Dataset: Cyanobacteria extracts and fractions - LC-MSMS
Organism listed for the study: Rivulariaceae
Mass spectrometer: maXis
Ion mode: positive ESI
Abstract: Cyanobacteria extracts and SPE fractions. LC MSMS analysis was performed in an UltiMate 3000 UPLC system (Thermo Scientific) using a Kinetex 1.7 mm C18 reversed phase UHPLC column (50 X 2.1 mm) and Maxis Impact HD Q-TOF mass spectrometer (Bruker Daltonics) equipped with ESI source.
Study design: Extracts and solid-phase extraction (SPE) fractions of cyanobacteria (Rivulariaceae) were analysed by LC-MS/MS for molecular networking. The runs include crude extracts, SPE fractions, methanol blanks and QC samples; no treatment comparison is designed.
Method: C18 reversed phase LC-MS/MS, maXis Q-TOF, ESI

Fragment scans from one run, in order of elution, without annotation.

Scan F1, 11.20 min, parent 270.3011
- minor (<5%): 114.0991	132.9568
- moderate (5-30%): 254.2284
- major (>30%): 186.2009	226.2362	270.3002

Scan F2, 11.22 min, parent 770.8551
- minor (<5%): 148.9298	160.9961	200.9337	268.9492	292.9537	296.9756	299.1117	364.9211	496.9739	564.9758	637.0607
- moderate (5-30%): 90.9432	158.9399	227.9386	294.9291	362.9168	430.9093
- major (>30%): 226.9339

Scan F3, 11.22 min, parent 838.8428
- minor (<5%): 90.9429	156.9622	280.9861	292.9506	296.9844	299.1117	431.9066	437.1881	496.9175	496.9884	566.8889
- moderate (5-30%): 158.9408	227.9361	294.9255	430.9088	498.8936
- major (>30%): 226.9337	362.9171

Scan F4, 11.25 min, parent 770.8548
- minor (<5%): 132.9595	200.9318	227.9383	292.9489	296.9777	364.9742	428.9924	429.9661	437.1889	450.9739	497.0084	498.9112
- moderate (5-30%): 90.9433	158.9405	294.9250	362.9180	430.9065
- major (>30%): 226.9340

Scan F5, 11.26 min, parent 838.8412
- minor (<5%): 64.9410	200.9312	218.9031	227.9341	228.9371	298.9599	328.9759	363.9208	364.9146	431.9139	566.8906	633.0070
- moderate (5-30%): 158.9404	294.9255	498.8972
- major (>30%): 226.9342	362.9176	430.9073

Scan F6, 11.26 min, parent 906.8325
- minor (<5%): 268.9559	292.9508	298.9570	352.8864	455.0748	495.9273	500.9033	566.8873	588.5468	769.0169
- moderate (5-30%): 158.9389	227.9411	294.9258	430.9070	431.9099	498.8931
- major (>30%): 226.9329	362.9187

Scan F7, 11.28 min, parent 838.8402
- minor (<5%): 90.9457	160.9988	174.9278	200.9284	227.9353	228.9352	273.0589	363.9236	431.9113	499.9006	566.8901	587.5521
- moderate (5-30%): 158.9396	294.9250	430.9100	498.9023
- major (>30%): 226.9338	362.9175

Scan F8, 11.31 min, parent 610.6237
- minor (<5%): 268.9479
- moderate (5-30%): 158.9400	205.0251	226.9336	281.2807	283.2717	300.2966	309.3132	311.3002	328.3295	336.9150	566.5698
- major (>30%): 200.9319	282.2664	299.2928	310.2985	327.3278	565.5646

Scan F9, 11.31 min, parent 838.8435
- minor (<5%): 132.9606	227.9416	295.9330	363.9199	429.1245	430.9569	432.9103	434.9794	565.0002	566.8883	587.5494
- moderate (5-30%): 158.9402	294.9268	430.9093	498.9000
- major (>30%): 226.9337	362.9159

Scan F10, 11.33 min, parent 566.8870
- minor (<5%): 162.9758	227.9365	284.2758	294.9271	300.2943	362.9204
- moderate (5-30%): 90.9440	281.2811	283.2710	299.2944	309.3159	311.3019	327.3254	328.3322
- major (>30%): 158.9408	226.9338	282.2656	310.2990

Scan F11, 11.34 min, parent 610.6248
- minor (<5%): 90.9433	270.9639
- moderate (5-30%): 200.9329	205.0247	226.9349	281.2814	283.2702	300.2975	309.3169	311.3017	328.3297	336.9191	566.5652
- major (>30%): 282.2660	299.2934	310.2992	327.3266	565.5647

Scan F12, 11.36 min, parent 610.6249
- minor (<5%): 90.9445
- moderate (5-30%): 158.9403	226.9334	272.9597	281.2806	283.2698	300.2986	309.3161	311.3008	328.3274	336.9163	566.5665
- major (>30%): 200.9329	282.2653	299.2929	310.2989	327.3254	565.5649

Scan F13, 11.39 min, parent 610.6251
- moderate (5-30%): 90.9427	158.9390	204.0409	205.0256	226.9328	283.2722	300.2959	328.3319	566.5680
- major (>30%): 200.9319	281.2819	282.2655	299.2917	309.3141	310.2985	311.3061	327.3268	565.5635

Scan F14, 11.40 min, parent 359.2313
- moderate (5-30%): 158.9416	357.1985
- major (>30%): 90.9439	359.2311

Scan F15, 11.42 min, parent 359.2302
- minor (<5%): 154.9688	155.9909	249.0141	288.1233
- moderate (5-30%): 156.9624	158.9405	226.9353	357.1912
- major (>30%): 90.9447	359.2314

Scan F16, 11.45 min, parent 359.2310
- moderate (5-30%): 156.9630	161.0356	221.9544	222.9617	226.9336
- major (>30%): 90.9433	158.9397	359.2298

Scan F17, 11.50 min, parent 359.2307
- minor (<5%): 154.9631	225.0920
- moderate (5-30%): 156.9644	226.9316	357.1593	357.1906
- major (>30%): 90.9432	158.9402	359.2299

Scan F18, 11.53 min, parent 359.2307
- minor (<5%): 154.9639	357.1908
- moderate (5-30%): 156.9643	158.9400	226.9331
- major (>30%): 90.9431	359.2309

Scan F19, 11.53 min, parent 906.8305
- minor (<5%): 174.9287	263.9788	292.9466	296.9825	331.1397	363.9197	489.0431	504.9709	567.8938	634.8771
- moderate (5-30%): 90.9434	158.9406	294.9275	430.9053	498.8965	566.8872
- major (>30%): 226.9337	362.9174

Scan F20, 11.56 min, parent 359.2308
- minor (<5%): 140.9500	305.1037	357.2129
- moderate (5-30%): 156.9608	158.9387	222.9599	226.9344
- major (>30%): 90.9444	359.2292

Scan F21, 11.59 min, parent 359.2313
- moderate (5-30%): 156.9638	222.9527	226.9302
- major (>30%): 90.9436	158.9394	359.2295

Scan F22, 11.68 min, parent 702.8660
- minor (<5%): 90.9448	156.9651	170.0088	227.9393	228.9368	292.9521	296.9802	298.9614	361.1142	363.0795	430.9095	430.9803	431.9119	498.8909
- moderate (5-30%): 294.9268	362.9153
- major (>30%): 158.9396	226.9338

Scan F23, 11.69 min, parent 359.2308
- moderate (5-30%): 102.9829	156.9622	157.9639	226.9329	289.1234	357.1933
- major (>30%): 90.9442	158.9399	359.2308

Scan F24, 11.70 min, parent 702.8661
- minor (<5%): 156.9646	227.9401	228.9384	228.9946	230.9660	231.0824	292.9505	296.9761	298.9601	363.0620	365.1956	366.9315
- moderate (5-30%): 90.9442	158.9402	294.9255	362.9164	430.9056
- major (>30%): 226.9332

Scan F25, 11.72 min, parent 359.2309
- minor (<5%): 156.9646	184.9609	222.9641	313.1999
- moderate (5-30%): 226.9349
- major (>30%): 90.9439	158.9396	359.2309

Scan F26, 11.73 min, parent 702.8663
- minor (<5%): 159.9443	160.9955	174.9368	228.9402	292.9473	295.0788	296.9850	298.9440	343.2096	430.9085	497.0201	607.4042
- moderate (5-30%): 90.9432	158.9415	227.9377	294.9280	362.9190
- major (>30%): 226.9343

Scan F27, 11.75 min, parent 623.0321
- minor (<5%): 252.9482	289.9330
- moderate (5-30%): 90.9434	125.9624	158.9399	226.9357	331.9446	353.9447	393.9575	413.9670	415.9670	455.9835	475.9838	477.9854	558.0172	621.4072
- major (>30%): 540.0046	623.0313

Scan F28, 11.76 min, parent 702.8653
- minor (<5%): 90.9435	159.9418	176.9520	227.9372	228.9396	292.9500	294.9255	299.1145	400.9916	430.9084	432.9724	434.9592	495.2699	500.9824
- moderate (5-30%): 158.9401	362.9171
- major (>30%): 226.9337

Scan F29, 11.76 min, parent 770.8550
- minor (<5%): 64.9430	201.0299	227.9367	292.9478	293.9603	298.9614	432.9144	497.0101	498.8936	564.9662	633.1473	639.3101
- moderate (5-30%): 90.9431	158.9395	294.9247	362.9152	430.9118
- major (>30%): 226.9343

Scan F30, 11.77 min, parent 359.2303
- moderate (5-30%): 156.9659	158.9400	222.9610	226.9342
- major (>30%): 90.9438	359.2313
